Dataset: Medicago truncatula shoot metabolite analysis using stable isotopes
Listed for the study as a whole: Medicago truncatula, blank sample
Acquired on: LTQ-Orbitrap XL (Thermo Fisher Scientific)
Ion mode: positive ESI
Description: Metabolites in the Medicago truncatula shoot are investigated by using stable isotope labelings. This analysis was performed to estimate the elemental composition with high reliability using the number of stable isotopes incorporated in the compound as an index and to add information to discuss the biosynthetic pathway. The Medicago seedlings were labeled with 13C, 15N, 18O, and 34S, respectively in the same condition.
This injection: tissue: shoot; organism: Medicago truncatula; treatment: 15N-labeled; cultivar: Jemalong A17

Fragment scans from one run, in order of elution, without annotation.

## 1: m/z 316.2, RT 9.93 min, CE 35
136.9/828;
154.1/719;
158.1/10000;
159.1/1331;
298.8/2700

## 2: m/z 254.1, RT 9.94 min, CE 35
162.9/670;
219.1/1202;
236.2/1738;
237.0/10000

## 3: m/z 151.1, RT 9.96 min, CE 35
104.0/670;
105.0/2930;
132.1/521;
133.0/10000;
134.1/534

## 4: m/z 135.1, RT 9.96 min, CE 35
89.0/10000;
107.1/717;
116.9/1509

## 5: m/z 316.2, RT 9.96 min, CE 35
131.1/1133;
136.9/4138;
154.1/2527;
158.2/5815;
159.3/1111;
251.4/1049;
297.4/764;
298.2/3179;
298.9/10000;
307.5/1406

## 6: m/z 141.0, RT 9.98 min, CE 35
56.9/648;
85.0/666;
95.1/1146;
97.1/3918;
98.0/654;
99.0/1052;
109.1/595;
113.0/2957;
123.0/10000;
124.0/733

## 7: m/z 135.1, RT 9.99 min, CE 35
88.0/2500;
89.0/10000;
106.9/969;
117.0/1699

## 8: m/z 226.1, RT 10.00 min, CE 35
163.0/1125;
208.9/10000

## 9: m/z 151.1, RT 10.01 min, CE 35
105.0/3562;
110.0/594;
133.0/10000

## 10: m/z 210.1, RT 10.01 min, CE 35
175.1/797;
192.9/10000

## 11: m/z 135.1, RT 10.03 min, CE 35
88.0/2484;
89.0/10000;
106.9/1025;
116.2/407;
117.1/1429

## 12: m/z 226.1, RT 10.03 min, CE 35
163.0/1180;
208.9/10000

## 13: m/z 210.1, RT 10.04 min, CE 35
175.1/861;
192.9/10000

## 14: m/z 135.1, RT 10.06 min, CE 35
88.0/2551;
89.0/10000;
107.0/947;
117.0/1573

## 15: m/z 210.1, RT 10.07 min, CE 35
175.0/797;
192.9/10000

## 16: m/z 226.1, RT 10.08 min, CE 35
163.0/1473;
208.3/2053;
209.0/10000

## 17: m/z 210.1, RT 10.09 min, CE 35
163.0/537;
175.0/875;
193.0/10000

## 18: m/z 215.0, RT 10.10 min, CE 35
74.1/436;
155.1/896;
169.0/4653;
171.0/404;
173.1/641;
187.2/619;
197.1/10000;
198.2/554

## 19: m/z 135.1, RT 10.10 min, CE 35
89.0/10000;
107.0/729;
116.9/1136

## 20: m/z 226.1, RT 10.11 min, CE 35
163.1/997;
208.9/10000

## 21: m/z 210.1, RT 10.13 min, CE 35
175.0/916;
192.9/10000

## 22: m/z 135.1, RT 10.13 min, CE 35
89.0/10000;
107.0/648;
117.0/1155

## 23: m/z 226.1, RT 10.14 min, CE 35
163.1/1290;
208.3/1799;
208.9/10000

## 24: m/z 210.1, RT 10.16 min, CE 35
175.0/923;
193.0/10000

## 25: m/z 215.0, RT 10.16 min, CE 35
74.1/460;
155.1/1060;
169.0/5933;
171.1/720;
187.2/986;
197.0/10000;
198.2/735

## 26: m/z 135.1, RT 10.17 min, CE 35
89.0/10000;
107.0/620;
117.0/1117

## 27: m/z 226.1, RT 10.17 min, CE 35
163.0/1184;
208.9/10000

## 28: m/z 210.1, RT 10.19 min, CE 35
163.0/472;
175.0/914;
192.9/10000

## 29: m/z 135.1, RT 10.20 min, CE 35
89.0/10000;
107.0/699;
117.0/1144

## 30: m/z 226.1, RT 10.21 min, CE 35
162.9/1483;
208.3/1836;
208.9/10000

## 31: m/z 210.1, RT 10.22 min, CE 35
162.9/603;
175.0/917;
193.0/10000

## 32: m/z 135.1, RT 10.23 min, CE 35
74.9/418;
89.0/10000;
107.0/643;
117.0/1329

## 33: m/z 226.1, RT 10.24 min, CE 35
162.9/1126;
208.8/10000

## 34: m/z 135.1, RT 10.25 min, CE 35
88.0/2788;
89.0/10000;
90.1/501;
106.9/1373;
116.9/1494

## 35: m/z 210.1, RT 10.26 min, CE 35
175.0/750;
192.9/10000

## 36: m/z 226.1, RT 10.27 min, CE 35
163.2/1362;
208.3/1646;
209.0/10000

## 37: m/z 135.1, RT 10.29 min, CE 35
88.0/2524;
89.0/10000;
107.0/1237;
116.9/1724

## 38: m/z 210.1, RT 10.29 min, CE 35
175.0/775;
193.0/10000

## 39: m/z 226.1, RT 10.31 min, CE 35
163.1/1328;
208.4/2747;
209.0/10000

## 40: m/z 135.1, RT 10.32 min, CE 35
88.0/2710;
89.0/10000;
107.0/950;
117.0/1416

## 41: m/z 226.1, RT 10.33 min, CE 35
163.0/1290;
208.8/10000

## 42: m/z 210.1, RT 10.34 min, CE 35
175.1/893;
192.9/10000

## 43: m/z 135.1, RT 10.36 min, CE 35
88.0/2737;
89.0/10000;
107.0/905;
117.0/1329

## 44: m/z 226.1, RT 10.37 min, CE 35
163.0/1165;
208.9/10000

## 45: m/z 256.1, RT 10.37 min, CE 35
215.1/566;
238.3/1263;
239.0/10000

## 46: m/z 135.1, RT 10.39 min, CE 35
88.1/2612;
89.0/10000;
107.0/1063;
117.0/1530

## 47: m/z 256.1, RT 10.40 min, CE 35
215.1/451;
238.9/10000

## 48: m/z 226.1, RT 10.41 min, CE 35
163.0/1142;
208.9/10000

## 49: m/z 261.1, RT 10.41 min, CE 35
171.1/1279;
185.1/1461;
201.1/1044;
215.1/3030;
219.2/997;
220.1/2104;
225.1/1234;
233.2/1403;
243.1/10000;
245.3/972

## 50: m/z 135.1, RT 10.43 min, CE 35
88.0/2529;
89.0/10000;
107.1/1099;
117.0/1425

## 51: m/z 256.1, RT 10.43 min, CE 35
238.4/2195;
239.1/10000

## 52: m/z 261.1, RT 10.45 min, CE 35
131.1/1029;
171.1/1514;
185.0/1110;
199.1/1098;
215.1/3450;
217.1/1097;
220.1/1359;
233.2/2006;
243.1/10000;
246.4/1366

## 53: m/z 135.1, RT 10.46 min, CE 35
88.0/2620;
89.0/10000;
107.0/1030;
117.0/1553

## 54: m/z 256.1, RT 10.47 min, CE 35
238.9/10000

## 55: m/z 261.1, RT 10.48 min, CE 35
131.1/1124;
140.1/1026;
171.0/2365;
185.2/1407;
189.1/1013;
215.1/2615;
217.1/1863;
220.1/2279;
233.0/2468;
243.1/10000

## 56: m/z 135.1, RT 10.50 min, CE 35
89.0/10000;
107.0/823;
117.0/1220

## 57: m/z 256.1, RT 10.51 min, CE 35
215.1/432;
238.9/10000

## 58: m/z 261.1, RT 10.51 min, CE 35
140.1/1388;
171.2/1926;
185.1/2146;
215.1/3669;
216.9/1809;
220.1/2732;
242.6/1603;
243.3/10000;
245.3/1133;
261.1/1255

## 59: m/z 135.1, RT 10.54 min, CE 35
89.0/10000;
107.0/925;
116.9/1208

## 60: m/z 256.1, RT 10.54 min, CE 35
215.2/418;
238.4/1212;
239.0/10000

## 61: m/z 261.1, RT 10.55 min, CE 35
140.1/1209;
171.1/2065;
185.2/1631;
215.1/3601;
217.1/1466;
220.0/2615;
233.1/1605;
243.1/10000;
245.3/1213;
246.3/1109

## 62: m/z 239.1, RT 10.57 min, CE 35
127.0/800;
145.0/2759;
163.0/10000;
184.9/714;
203.0/1504;
209.2/505;
210.2/1193;
211.1/713;
221.0/2203;
223.2/548

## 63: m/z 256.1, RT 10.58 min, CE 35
215.1/444;
238.9/10000

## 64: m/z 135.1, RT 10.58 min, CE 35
89.0/10000;
107.0/1105;
117.0/1327

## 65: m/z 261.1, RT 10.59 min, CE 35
122.0/1522;
171.2/2610;
185.1/2023;
201.1/1317;
214.9/4897;
217.0/1514;
220.1/2078;
233.3/1884;
243.1/10000;
247.3/1351

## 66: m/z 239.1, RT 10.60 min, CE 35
84.9/421;
127.0/844;
145.1/2605;
162.9/10000;
185.1/432;
202.9/1248;
221.2/573

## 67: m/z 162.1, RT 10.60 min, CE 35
102.0/508;
116.0/10000;
120.1/571;
144.0/1155

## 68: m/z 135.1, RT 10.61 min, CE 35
88.9/10000;
107.0/1039;
117.0/1371

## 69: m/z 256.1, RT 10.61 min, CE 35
239.0/10000

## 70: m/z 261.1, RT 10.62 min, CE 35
171.2/1677;
185.1/1304;
199.2/1299;
201.1/1158;
215.0/4641;
217.2/1641;
220.1/2455;
233.1/1602;
243.1/10000;
244.3/1268

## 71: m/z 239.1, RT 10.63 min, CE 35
127.0/856;
145.0/2749;
163.0/10000;
185.1/524;
203.0/1296;
221.0/688

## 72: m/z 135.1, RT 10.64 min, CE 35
89.0/10000;
107.0/967;
117.0/1177

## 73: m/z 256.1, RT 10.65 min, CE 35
155.1/417;
215.1/486;
238.4/1416;
239.1/10000

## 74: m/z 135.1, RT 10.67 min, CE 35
89.0/10000;
106.9/882;
117.0/1231

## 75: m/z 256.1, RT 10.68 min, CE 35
155.1/974;
215.1/410;
238.9/10000

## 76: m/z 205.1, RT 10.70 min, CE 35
75.0/4475;
103.0/2561;
119.1/527;
121.0/3213;
144.0/10000;
145.1/725;
160.0/5273;
162.2/539;
188.1/9849;
189.0/594

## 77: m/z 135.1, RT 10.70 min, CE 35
89.0/10000;
107.0/870;
117.0/1305

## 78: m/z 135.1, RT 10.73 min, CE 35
89.0/10000;
107.0/996;
116.9/1296

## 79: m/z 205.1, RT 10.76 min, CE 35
74.0/487;
75.0/4543;
103.1/2551;
121.1/3179;
144.2/9854;
145.2/712;
160.0/5239;
161.9/564;
188.0/10000;
189.2/1037

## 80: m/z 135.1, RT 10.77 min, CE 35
88.9/10000;
107.0/945;
116.9/1170

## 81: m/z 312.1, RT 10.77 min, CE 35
133.1/2861;
144.9/715;
163.0/1720;
259.0/900;
266.0/956;
294.9/10000

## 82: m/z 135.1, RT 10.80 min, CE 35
88.9/10000;
107.0/798;
116.9/1086

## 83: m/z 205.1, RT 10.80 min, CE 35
75.0/2976;
76.1/1226;
103.1/1461;
121.0/2102;
122.1/1182;
144.1/1447;
145.1/7949;
161.0/4114;
162.2/1537;
189.1/10000

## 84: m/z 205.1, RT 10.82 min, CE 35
75.0/4675;
103.1/2234;
118.9/696;
121.1/3369;
144.0/10000;
145.1/741;
160.0/5088;
162.1/555;
188.1/9512;
189.2/842

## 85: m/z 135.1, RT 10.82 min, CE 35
89.0/10000;
107.0/954;
116.9/1181

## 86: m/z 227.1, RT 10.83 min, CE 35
142.0/9551;
169.1/1173;
183.2/692;
184.1/631;
191.3/812;
195.1/728;
199.2/674;
209.1/10000;
210.0/2510;
211.1/628

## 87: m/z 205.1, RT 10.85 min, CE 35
73.9/502;
75.0/4275;
103.1/2859;
121.1/3328;
144.1/10000;
145.1/873;
160.0/5527;
162.1/441;
188.0/9653;
189.0/816

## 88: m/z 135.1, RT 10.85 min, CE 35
89.0/10000;
107.0/1035;
117.1/1246

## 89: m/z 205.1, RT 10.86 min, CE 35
75.0/2942;
76.0/1398;
103.1/1066;
121.1/2122;
122.1/1689;
144.1/1641;
145.1/7441;
161.1/4167;
189.1/10000;
190.1/1333

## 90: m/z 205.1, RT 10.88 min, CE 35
74.9/4565;
103.1/2294;
121.1/3416;
144.1/10000;
145.1/638;
159.6/1823;
160.2/3245;
162.0/500;
188.0/10000;
189.1/1097

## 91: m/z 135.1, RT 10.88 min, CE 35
89.0/10000;
107.0/825;
116.9/1144

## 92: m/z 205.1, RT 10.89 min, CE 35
75.0/2812;
76.0/1294;
103.1/1208;
121.0/1809;
122.1/1361;
144.0/1198;
145.1/7021;
161.1/4441;
189.0/10000;
190.1/1224

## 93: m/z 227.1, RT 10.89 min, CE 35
142.0/9019;
163.0/637;
169.1/1799;
181.2/954;
182.3/617;
184.3/970;
195.1/685;
199.2/766;
209.1/10000;
210.0/2164

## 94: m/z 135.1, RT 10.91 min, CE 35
89.1/10000;
107.0/872;
116.9/1136

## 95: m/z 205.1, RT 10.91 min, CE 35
75.1/2810;
103.0/1289;
104.0/1219;
121.2/2107;
122.0/1305;
144.0/1403;
145.1/7183;
161.0/3892;
189.1/10000;
190.2/1225

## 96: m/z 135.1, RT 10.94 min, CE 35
89.0/10000;
107.1/877;
117.0/1227

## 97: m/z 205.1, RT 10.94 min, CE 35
75.0/2925;
76.1/1025;
103.0/1455;
121.0/1644;
122.2/1244;
144.1/1600;
145.1/6987;
161.1/3806;
189.0/10000;
190.1/1222

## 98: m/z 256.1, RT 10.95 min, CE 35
155.2/403;
215.1/441;
238.9/10000

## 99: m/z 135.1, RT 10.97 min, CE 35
89.0/10000;
107.0/975;
116.9/1177

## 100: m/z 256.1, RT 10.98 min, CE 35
238.9/10000
